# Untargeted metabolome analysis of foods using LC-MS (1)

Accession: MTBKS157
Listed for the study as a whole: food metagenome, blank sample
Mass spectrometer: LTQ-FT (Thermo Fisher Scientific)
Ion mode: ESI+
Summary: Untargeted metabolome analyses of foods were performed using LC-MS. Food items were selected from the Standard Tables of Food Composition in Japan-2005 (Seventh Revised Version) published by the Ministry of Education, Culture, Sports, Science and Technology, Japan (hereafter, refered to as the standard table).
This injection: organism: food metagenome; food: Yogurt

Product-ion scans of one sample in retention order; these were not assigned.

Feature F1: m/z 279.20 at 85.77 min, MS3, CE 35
261.1925;100
251.5108;11
243.3114;71
237.0655;47
233.0666;28
221.1353;53
219.2031;25
202.7941;18
201.1908;24
195.2055;10
191.1273;20
189.4171;28
183.1244;22
179.0292;7
177.3264;26
174.1548;12
165.0038;10
161.1515;17
155.1763;11
153.1252;30
151.3218;6
146.8608;11
145.1671;7
141.1288;8
137.1567;26
125.1721;17
122.9895;6
97.0016;17

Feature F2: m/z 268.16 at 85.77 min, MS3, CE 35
252.2214;7
212.0574;100

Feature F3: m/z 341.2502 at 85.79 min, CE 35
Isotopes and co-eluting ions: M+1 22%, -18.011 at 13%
323.3593;100
305.1959;3
247.2099;10
245.1844;3
173.0256;3
149.1033;2
135.1387;6
120.9907;4

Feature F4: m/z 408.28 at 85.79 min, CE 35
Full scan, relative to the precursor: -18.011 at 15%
390.8404;38
358.6566;12
355.1719;11
341.3661;100
292.8410;10
281.1445;18
276.2914;11
272.9115;8
270.1210;9
257.3069;12
239.1277;8
233.2347;10
205.1294;37
147.1245;13

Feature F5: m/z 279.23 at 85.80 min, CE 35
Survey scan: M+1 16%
261.2360;100
251.1603;6
243.2326;37
237.2913;12
235.0323;6
233.0251;8
223.1975;16
221.1435;9
209.1013;13
204.8856;36
192.8718;6
187.1381;7
183.1228;8
179.0746;10
173.1243;6
168.9825;8
166.8825;22
165.0009;9
161.0603;11
155.0000;5
150.9581;8
149.0060;16
137.0519;11
135.0049;8
122.8646;8
121.1558;6
109.0118;8
94.9858;12

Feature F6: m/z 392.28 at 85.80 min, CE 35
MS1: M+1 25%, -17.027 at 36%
376.4046;31
375.3755;52
374.2240;54
371.2267;15
361.4214;51
351.2479;32
346.2918;22
343.2385;50
341.0365;21
307.3713;19
294.8235;10
292.1896;26
288.0604;17
280.0480;100
278.9814;51
239.2334;14
212.9440;18
198.0959;16
174.9945;25
169.1432;9
167.0880;74
148.9027;62
136.8709;15
126.9420;15

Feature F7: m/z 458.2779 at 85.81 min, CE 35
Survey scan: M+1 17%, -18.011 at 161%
441.3931;72
409.3131;100
397.3996;30
212.9338;51

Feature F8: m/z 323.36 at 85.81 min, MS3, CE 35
307.5625;12
305.2852;100
295.2892;24
287.2222;17
281.3608;15
277.2628;15
267.3083;11
253.3699;9
247.1827;30
245.2772;12
221.1733;6
213.0865;8
211.1537;9
205.3029;6
197.2319;26
191.2820;6
185.1106;9
183.1411;73
173.2354;8
169.0874;58
150.8384;18
149.3073;11
141.1091;12
135.1898;6
133.1496;12
130.9694;8
117.0228;6
114.8827;17

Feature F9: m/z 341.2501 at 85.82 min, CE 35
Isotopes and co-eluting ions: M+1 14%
323.2966;100
305.3759;2
299.2524;3
259.2895;3
247.2536;7
187.0544;2
149.1877;2
135.1068;6

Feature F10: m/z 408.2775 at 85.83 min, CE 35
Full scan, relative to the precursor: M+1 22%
391.0147;100
390.3645;52
372.8336;32
367.3144;79
349.1528;34
343.1263;18
341.1363;77
336.9188;9
313.2615;8
295.9031;47
274.1533;29
265.1381;9
215.1329;15
213.1189;8
159.1599;24
156.9373;7
151.0109;29

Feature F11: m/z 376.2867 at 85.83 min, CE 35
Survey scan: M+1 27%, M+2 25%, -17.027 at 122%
364.1826;14
361.2359;2
359.4453;13
345.3953;8
344.6849;7
341.2070;100
340.2319;4
332.2959;5
331.3605;4
327.0637;6
317.0516;3
316.3126;2
309.3494;3
297.0795;3
290.1411;3
272.2575;8
267.9614;4
256.3137;8
232.1437;3
222.9697;7
213.2067;14
205.0874;4
200.9080;3
129.0651;2

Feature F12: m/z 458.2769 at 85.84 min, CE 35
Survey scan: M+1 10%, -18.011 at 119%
441.1365;26
439.9304;100
438.4188;13
427.0445;34
423.1964;22
416.8928;20
415.4069;16
412.4820;40
405.9368;19
390.4766;38
372.0406;17
370.2882;39
337.2772;9
313.3198;17
295.6765;6
285.7484;8
269.2181;7
255.2735;17
243.1342;12
211.1900;19
207.0810;20
179.0689;13
168.9708;12
158.8451;18

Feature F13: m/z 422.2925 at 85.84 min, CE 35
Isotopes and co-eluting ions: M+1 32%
404.2758;54
394.1256;46
386.9161;16
373.1508;17
360.2608;34
355.3258;58
348.8691;100
339.0028;12
337.1469;70
311.2952;40
279.2849;89
274.9971;26
264.2938;75
263.1281;21
250.1880;14
247.0034;44
200.2072;30
185.0828;12
161.0438;15

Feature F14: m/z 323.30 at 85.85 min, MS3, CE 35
305.1617;100
295.2782;16
287.5119;10
281.2406;8
277.3965;12
265.2441;4
259.3088;5
257.0594;6
245.3670;22
229.0570;7
227.3896;6
205.1031;12
197.2094;54
195.0512;7
190.9488;6
185.4370;18
183.2695;19
181.0753;9
171.0266;12
168.9344;23
160.8857;11
157.1669;12
154.9511;9
136.5528;6
135.0193;5
130.7386;8
120.9824;11
117.0839;12

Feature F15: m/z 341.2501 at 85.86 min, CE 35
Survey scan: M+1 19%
323.3201;100
305.2375;5
247.3135;11
134.9375;2
132.8532;2
120.8610;2

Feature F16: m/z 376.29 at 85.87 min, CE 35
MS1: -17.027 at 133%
365.1534;4
359.1104;35
358.1656;10
342.3326;16
341.2668;100
327.1824;6
313.2299;3
292.2213;5
282.8702;9
241.0374;7
205.1507;6
174.8896;8
167.1822;6
143.0876;4

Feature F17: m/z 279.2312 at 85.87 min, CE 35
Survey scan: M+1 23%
261.2267;100
251.1722;4
243.2359;39
240.8223;3
233.2755;14
223.0627;9
221.0453;4
209.0632;4
201.0389;3
191.1068;4
187.0482;4
175.1919;4
169.1604;9
166.9399;16
164.9989;6
161.0627;6
159.1428;4
155.0559;7
151.0486;6
149.0921;7
137.1393;3
135.0612;4
130.9883;3
122.9585;6
108.9547;6
105.0717;3
97.0170;3
94.9227;7

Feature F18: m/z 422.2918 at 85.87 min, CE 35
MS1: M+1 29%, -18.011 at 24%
404.3718;100
390.4083;19
388.2933;29
386.7249;84
384.7838;12
377.0193;10
376.2367;31
372.9742;41
364.1241;23
356.9717;26
355.2988;35
351.3354;38
343.1499;10
341.3477;51
329.3638;24
325.3430;18
304.0492;18
282.3068;33
277.2541;14
264.9222;51
259.2325;12
254.9664;24
243.2205;26
226.2403;20
215.1427;22
193.9751;29
182.9360;25
155.0396;18

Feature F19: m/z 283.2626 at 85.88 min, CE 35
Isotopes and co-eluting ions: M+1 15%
265.1567;100
247.2831;29
236.9753;4
225.2065;9
191.1687;5
183.1659;3
177.0087;5
169.0161;2
165.0227;2
153.0592;3
151.1009;4
139.0704;3
136.9429;2
135.0359;11
100.9594;6
94.9386;3
92.9909;2

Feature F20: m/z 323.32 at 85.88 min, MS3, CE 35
305.3146;100
295.2945;15
287.4002;19
279.1555;7
277.0376;7
267.1122;4
265.1646;6
247.2099;11
245.3302;15
239.3104;7
233.2359;4
227.1277;3
217.0379;8
213.0927;4
211.1469;11
205.2124;14
197.0634;30
193.1894;4
183.1270;43
176.9090;5
169.0192;16
154.9636;14
151.0625;4
149.2027;5
142.9417;6
130.9179;4
129.0616;6
121.0175;7

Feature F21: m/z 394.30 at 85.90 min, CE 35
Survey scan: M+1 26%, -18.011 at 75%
385.3307;10
377.0168;58
376.1213;96
359.2696;33
352.2948;9
348.3264;13
341.3282;100
323.7021;29
321.8981;5
313.3633;8
308.2559;3
301.3028;7
271.1478;4
246.0192;4
229.2922;14
190.0322;4
183.9564;10

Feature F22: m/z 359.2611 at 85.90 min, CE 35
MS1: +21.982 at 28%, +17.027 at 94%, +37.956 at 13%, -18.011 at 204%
342.2008;2
341.3837;100
340.7208;11
323.2708;2
265.2762;11
263.2578;3
251.2727;30
247.2236;5
204.7561;2
134.9263;2

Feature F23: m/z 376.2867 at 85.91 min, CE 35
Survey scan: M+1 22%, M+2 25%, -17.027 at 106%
358.8321;60
357.8020;9
345.1364;15
342.3725;3
341.7666;4
341.1521;100
334.7944;3
331.9422;9
330.3770;3
327.2055;24
323.2909;10
312.2814;4
309.0822;3
299.0170;9
286.2608;12
282.2133;5
275.8888;3
275.0042;2
271.0374;3
267.2492;3
243.2268;9
238.9052;2
231.0692;6
227.2246;2
225.1682;3
215.0517;7
195.1925;4

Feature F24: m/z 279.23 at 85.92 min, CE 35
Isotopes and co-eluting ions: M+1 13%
263.0881;7
261.2822;100
243.2844;40
237.2850;13
235.0309;12
233.2148;5
222.9471;11
221.2341;13
219.1264;8
209.0732;9
204.7775;25
201.1338;11
191.0273;7
181.2027;9
179.0802;9
173.1884;12
167.0140;19
165.0920;10
163.1504;7
161.0261;5
159.0504;7
150.8852;6
149.0744;7
147.1060;8
133.1398;4
127.0464;5
108.8991;5
94.9047;14

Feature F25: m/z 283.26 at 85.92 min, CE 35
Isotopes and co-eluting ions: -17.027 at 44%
274.1369;3
267.3033;2
265.2823;100
247.2105;35
241.2597;2
237.1525;4
225.1725;11
211.0648;6
209.9280;2
199.1522;2
191.0188;4
185.2132;2
177.0230;2
162.9837;4
153.0498;4
149.1243;3
139.0910;3
122.8551;3
114.9267;3
111.1329;2
109.0682;2
97.0961;3
94.9409;3

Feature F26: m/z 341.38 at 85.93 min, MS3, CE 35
323.3703;100
312.4346;10
305.0654;11
251.3000;30
247.3065;19
245.0478;10
233.2455;16
210.8470;28
203.1900;5
187.1207;5
182.8585;12
172.8414;21
171.1826;12
167.7661;18
162.9288;5
149.1288;21
121.1132;20

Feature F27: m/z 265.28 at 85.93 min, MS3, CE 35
247.0684;100
209.2975;6
205.2536;33
203.1221;9
191.0883;10
183.2433;12
168.9927;16
162.9590;26
151.1647;10
149.1160;15
147.2385;7
138.1693;8
134.9939;5
132.8912;3
125.0537;9
122.9716;7
109.0936;4
96.9438;4

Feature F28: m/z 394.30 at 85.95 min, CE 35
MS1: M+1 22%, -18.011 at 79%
377.1409;24
376.2695;86
374.3073;9
367.0741;15
366.1424;24
352.2906;35
351.1761;5
350.2761;10
348.4042;27
341.3681;100
339.9587;5
339.0599;9
326.9205;6
323.3574;21
318.2772;25
305.3266;39
291.2080;7
268.7698;10
249.0234;28
246.7787;6
233.0136;22
231.1226;10
227.0197;10
198.9972;8
196.8367;10
196.0274;12
181.9656;6
148.9285;19

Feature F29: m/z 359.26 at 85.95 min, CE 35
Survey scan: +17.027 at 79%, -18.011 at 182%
341.2993;100
313.2908;3
310.1218;3
300.3524;2
265.1769;8
246.9046;4
149.0394;2

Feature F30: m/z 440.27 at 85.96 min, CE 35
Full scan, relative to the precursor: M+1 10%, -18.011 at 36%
423.3315;12
422.2756;100
421.3329;28
409.4223;13
408.1428;18
405.2626;49
399.1861;16
397.0816;9
383.3606;15
380.9624;13
375.1985;11
370.0743;17
367.9393;30
355.3297;6
353.3490;11
348.4208;7
339.3287;11
292.0420;9
279.3267;11
260.9825;19
259.1507;6
253.2574;11
243.1851;33
215.0052;12
198.9001;14
191.0964;7
189.0676;6
161.0558;13

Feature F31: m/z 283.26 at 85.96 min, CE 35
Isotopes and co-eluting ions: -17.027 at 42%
265.3317;100
247.2144;38
239.1472;3
224.8853;6
223.0518;4
213.1159;5
209.1548;3
197.0949;3
193.1986;2
191.1720;8
182.8861;5
176.8931;2
165.1773;10
163.1214;4
151.0300;2
141.0199;3
122.1280;2
121.0315;6
101.1249;4
93.0867;4

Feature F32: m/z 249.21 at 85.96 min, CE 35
231.0628;19
191.1026;2
175.0845;15
172.9844;100
116.9895;7
114.8870;19

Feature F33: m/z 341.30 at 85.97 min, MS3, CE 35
323.1738;100
283.4205;3
275.1572;6
271.5070;3
251.3284;28
247.4309;3
233.2538;11
187.0680;4
183.0814;4
159.2571;6
153.0468;4
145.0147;3
118.9531;5
116.3404;3

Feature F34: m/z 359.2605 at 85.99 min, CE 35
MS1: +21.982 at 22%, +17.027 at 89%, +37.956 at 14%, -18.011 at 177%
341.3153;100
328.1767;3
265.2820;11
251.2593;27
247.3134;3
201.0182;2
121.0854;2

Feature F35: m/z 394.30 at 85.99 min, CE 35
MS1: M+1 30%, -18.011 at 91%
387.4561;10
377.0647;31
376.2570;100
365.0336;10
359.6941;7
358.3179;30
352.8070;9
349.0883;6
344.3374;6
341.3010;73
340.0127;13
335.7274;29
318.2856;12
311.9536;7
301.3747;6
292.0994;3
289.0963;5
257.1467;7
243.1289;19
184.9862;8
182.9042;8
140.9658;5
114.9481;7

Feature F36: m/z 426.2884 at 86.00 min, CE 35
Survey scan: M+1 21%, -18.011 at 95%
424.4026;5
410.9818;3
408.6957;12
408.0904;100
402.8602;4
399.2388;3
395.1590;13
390.7352;11
382.2991;7
380.0056;8
373.3061;6
370.4249;4
366.1717;4
362.2318;9
357.0748;8
337.2991;3
295.9885;6
281.3106;2
265.0185;4
239.2877;3
148.9942;3
136.9827;2

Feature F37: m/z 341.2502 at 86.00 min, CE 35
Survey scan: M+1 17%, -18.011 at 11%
325.3355;100
307.2625;5

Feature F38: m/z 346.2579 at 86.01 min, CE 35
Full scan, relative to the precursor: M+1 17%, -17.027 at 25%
336.7906;7
329.0479;100
328.0186;84
326.3220;12
315.1550;36
310.3745;34
300.0614;9
295.0821;5
293.2537;25
279.3317;41
275.3155;4
265.1947;19
251.1499;26
239.2114;6
227.2224;15
223.2771;6
216.1416;5
211.1088;7
203.1067;7
193.0548;7
183.0963;16
170.9804;5
169.1361;5
167.0535;5
161.0855;8
157.0255;5
153.1422;7
130.9705;5

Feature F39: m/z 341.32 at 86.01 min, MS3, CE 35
323.2500;100
305.2513;11
298.6907;6
257.2325;6
251.4331;50
247.2409;13
233.1708;70
228.6510;13
201.3355;10
188.9981;10
187.0859;56
175.0409;28
172.9255;7
170.9270;10
151.1510;5
148.9768;15
133.0940;34
121.1532;12
107.0627;15
104.8650;14

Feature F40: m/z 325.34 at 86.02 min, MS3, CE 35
307.3502;100
279.2998;3
269.2679;8
249.3496;18
247.2400;46
243.1480;5
223.1521;8
211.3087;3
195.3353;3
181.1436;4
171.0685;5
169.0189;11
156.8337;2
149.1648;6
136.7887;2
123.4268;5
118.6251;4

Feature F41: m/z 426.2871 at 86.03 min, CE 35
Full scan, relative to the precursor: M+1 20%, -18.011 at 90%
417.4110;11
411.2418;3
409.2546;8
408.1681;100
404.8602;11
385.1895;5
380.4673;3
373.1248;3
372.3848;3
369.1830;6
359.4322;5
337.2233;4
332.2535;5
326.1052;3
314.2205;3
311.2008;6
298.2890;4
281.1092;6
273.2729;3
268.0331;4
258.2081;10
253.7121;3
244.9794;11
215.0835;3
195.0438;4
156.9072;7
146.9841;3
126.0295;3

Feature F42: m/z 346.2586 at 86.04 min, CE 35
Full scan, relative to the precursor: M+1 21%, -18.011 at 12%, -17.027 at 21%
328.6542;100
315.0705;38
310.9764;14
310.3636;4
288.1041;9
275.1766;18
270.2847;17
261.2050;9
255.0412;6
253.0142;15
248.2397;19
235.1740;25
227.1540;7
211.1196;6
207.2046;25
183.0114;10
177.0554;6
165.1852;20
163.1100;6
159.0049;22
155.0554;12
152.9445;6
152.0426;9
143.0222;9
132.8647;8
124.8978;7

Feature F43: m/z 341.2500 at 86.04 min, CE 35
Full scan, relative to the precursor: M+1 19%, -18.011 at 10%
325.2538;100
307.3524;5

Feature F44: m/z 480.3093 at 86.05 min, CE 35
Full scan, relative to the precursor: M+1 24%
471.2335;21
463.3305;13
462.3508;100
446.3603;14
445.4304;13
444.7886;30
437.4514;15
436.3047;8
430.2814;6
421.3725;7
420.3368;7
315.1828;7
310.2760;2
295.2496;3
271.0561;12
260.1550;6
257.2268;3
216.0049;5
138.8339;5

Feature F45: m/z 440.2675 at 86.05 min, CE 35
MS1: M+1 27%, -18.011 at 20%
423.4385;16
422.2236;100
412.1064;11
410.2233;5
409.4288;11
405.1061;34
399.0382;5
389.1661;9
386.7701;14
377.1888;6
374.7169;6
368.4213;11
365.9717;8
364.0939;8
353.3607;15
352.3659;7
340.3809;13
339.2763;7
336.1274;10
319.3844;15
313.2691;8
281.2664;5
277.1678;16
273.1080;9
257.0736;5
239.1494;8
189.0579;10
184.8895;5

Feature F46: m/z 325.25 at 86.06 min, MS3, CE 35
307.2183;100
297.0957;5
283.4185;3
279.1687;4
265.2448;2
249.0269;2
247.2524;32
243.0689;3
231.2736;3
228.2777;2
207.1585;4
199.2450;3
195.2749;3
184.9420;2
183.1121;4
170.8642;15
169.1957;3
157.1326;2
150.8755;3
130.6193;4
123.1506;2
120.8376;2
109.2213;2

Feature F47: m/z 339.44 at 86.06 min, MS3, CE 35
303.4529;8
265.3144;85
247.3031;100
245.1790;5
214.9616;5
209.3088;13
205.6293;3
191.1419;15
179.3492;5
177.0107;17
169.0861;4
167.1687;3
165.3578;12
163.0544;56
153.0759;15
151.1699;28
149.1402;74
139.3492;6
137.1505;18
134.9749;66
128.7443;6
124.9329;11
122.8973;13
121.0951;43
111.1239;7
109.0391;6
106.9939;24
97.1886;5

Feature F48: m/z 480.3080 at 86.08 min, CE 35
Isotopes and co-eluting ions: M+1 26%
463.3374;2
462.4035;4
339.4174;100

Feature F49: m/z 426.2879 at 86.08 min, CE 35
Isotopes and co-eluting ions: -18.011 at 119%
416.7431;5
411.4263;6
409.3576;9
408.1850;100
393.4825;3
391.3410;4
390.3528;7
385.3358;4
383.1638;6
381.3482;5
367.4325;2
366.2970;3
363.1683;4
362.0431;3
356.9608;3
354.2143;9
315.2269;3
298.0499;2
281.2941;2
272.9061;2
258.1148;4
256.0994;4
223.2083;3
193.1369;4
189.0460;4
185.1642;4
159.0278;3
157.9464;5

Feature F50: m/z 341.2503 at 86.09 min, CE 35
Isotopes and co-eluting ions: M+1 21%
325.3625;100
324.7286;10
307.2743;8
301.3475;3
283.0312;2
247.1647;3
171.0956;2

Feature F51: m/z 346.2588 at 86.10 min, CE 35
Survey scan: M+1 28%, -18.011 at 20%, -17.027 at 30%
336.9315;7
329.0600;50
328.2059;100
323.7808;18
315.0592;34
310.2563;31
304.7381;10
297.2634;27
293.2696;19
285.1902;11
279.3174;62
275.1821;15
268.9130;9
263.0116;6
249.2839;9
226.9407;9
195.0562;16
193.2320;7
189.1409;18
179.9575;8
177.1758;11
169.1050;8
165.2031;12
161.0414;7
156.8856;8
155.1518;12
151.0700;6
109.0747;7
